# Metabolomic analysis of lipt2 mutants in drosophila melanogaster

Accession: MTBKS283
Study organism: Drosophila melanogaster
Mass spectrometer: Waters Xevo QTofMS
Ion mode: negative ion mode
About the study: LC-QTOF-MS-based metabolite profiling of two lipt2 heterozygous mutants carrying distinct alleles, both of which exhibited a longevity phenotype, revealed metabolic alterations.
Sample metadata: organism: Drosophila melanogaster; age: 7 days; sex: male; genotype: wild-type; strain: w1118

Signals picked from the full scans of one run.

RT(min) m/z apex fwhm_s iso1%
14.59 597.306 1.4e2 4 37
14.59 339.204 7.1e1 3 -
14.60 538.315 1.8e1 6 -
14.61 239.201 3.6e1 4 -
14.64 578.353 3.2e1 3 -
14.65 227.202 1.3e3 4 16
14.65 277.217 4.0e2 3 -
14.65 476.279 1.9e2 4 -
14.65 313.240 2.6e1 3 -
14.66 412.309 2.1e2 3 -
14.67 253.217 1.1e3 3 -
14.67 623.330 2.2e1 6 -
14.68 308.234 9.6e1 4 -
14.69 241.219 1.9e2 4 -
14.69 248.976 3.8e1 20 -
14.71 452.279 4.9e2 4 23
14.71 559.474 1.4e2 2 -
14.71 347.223 7.3e1 3 -
14.72 279.234 4.5e3 4 21
14.72 413.299 4.9e1 4 -
14.72 479.304 4.6e1 5 -
14.72 427.341 2.6e1 3 -
14.74 478.295 2.0e2 5 -
14.74 368.261 6.9e1 4 -
14.74 267.237 3.5e1 5 -
14.74 369.258 2.7e1 3 -
14.75 301.238 2.3e2 4 -
14.76 255.234 9.8e3 3 11
14.76 511.474 5.2e2 3 -
14.76 323.221 1.3e2 4 -
14.76 337.235 6.4e1 4 -
14.76 102.933 6.1e1 5 -
14.76 132.944 5.9e1 6 -
14.76 587.509 4.7e1 4 -
14.76 403.264 3.3e1 4 -
14.76 535.480 3.2e1 5 -
14.78 255.516 4.7e2 6 -
14.78 537.490 1.9e2 2 -
14.78 559.465 3.3e1 4 -
14.78 231.869 1.6e1 4 -
14.79 281.248 3.0e3 4 22
14.79 349.241 4.3e1 4 -
14.79 363.254 2.0e1 4 -
14.80 392.283 2.1e1 8 -
14.81 269.249 3.4e2 3 21
14.82 377.271 5.6e1 11 -
14.83 391.286 7.8e1 14 -
14.83 653.398 6.7e1 3 -
14.86 679.404 3.2e1 4 -
14.86 923.498 2.0e1 6 -
14.87 100.934 1.5e3 4 11
14.87 567.537 9.1e2 3 43
14.87 329.272 2.8e2 3 27
14.87 589.520 1.1e2 3 -
14.87 230.870 9.1e1 12 -
14.87 98.940 7.8e1 4 -
14.87 132.946 7.3e1 13 -
14.87 365.271 5.2e1 3 -
14.87 616.546 3.9e1 3 -
14.87 161.911 2.8e1 4 -
14.87 115.921 2.0e1 3 -
14.88 283.264 1.1e4 3 21
14.88 743.602 1.4e2 6 56
14.88 128.950 8.3e1 8 -
14.88 592.282 3.5e1 8 -
14.89 873.466 8.4e1 3 -
14.89 309.278 7.5e1 6 -
14.91 459.328 4.7e2 4 40
14.91 788.525 2.2e2 3 22
14.91 505.335 1.2e2 4 37
14.91 519.346 9.2e1 3 -
14.91 281.245 5.8e1 9 -
14.91 405.297 2.6e1 11 -
14.93 539.430 1.0e2 3 -
14.93 803.532 6.8e1 5 -
14.94 778.467 2.9e2 5 53
14.98 311.295 2.7e2 3 -
14.98 855.512 1.4e2 3 -
14.98 807.493 4.0e1 4 -
15.00 803.553 4.7e2 3 48
15.00 789.538 4.1e2 3 51
15.01 875.480 1.9e2 3 54
15.01 717.473 1.3e2 4 -
15.02 831.505 2.2e2 4 -
15.02 718.488 4.6e1 4 -
15.02 815.553 3.0e1 5 -
15.03 756.479 5.4e1 4 -
15.03 281.251 3.5e1 12 -
15.03 833.505 3.1e1 4 -
15.04 161.913 8.4e1 11 -
15.04 232.868 3.0e1 9 -
15.04 280.232 1.7e1 6 -
15.05 857.519 2.6e2 4 44
15.05 231.871 7.2e1 11 -
15.05 136.892 2.1e1 10 -
15.07 769.505 2.7e2 4 51
15.07 782.497 1.7e2 4 52
15.08 591.280 3.2e2 4 57
15.08 635.400 1.7e1 3 -
15.09 807.505 1.3e2 3 47
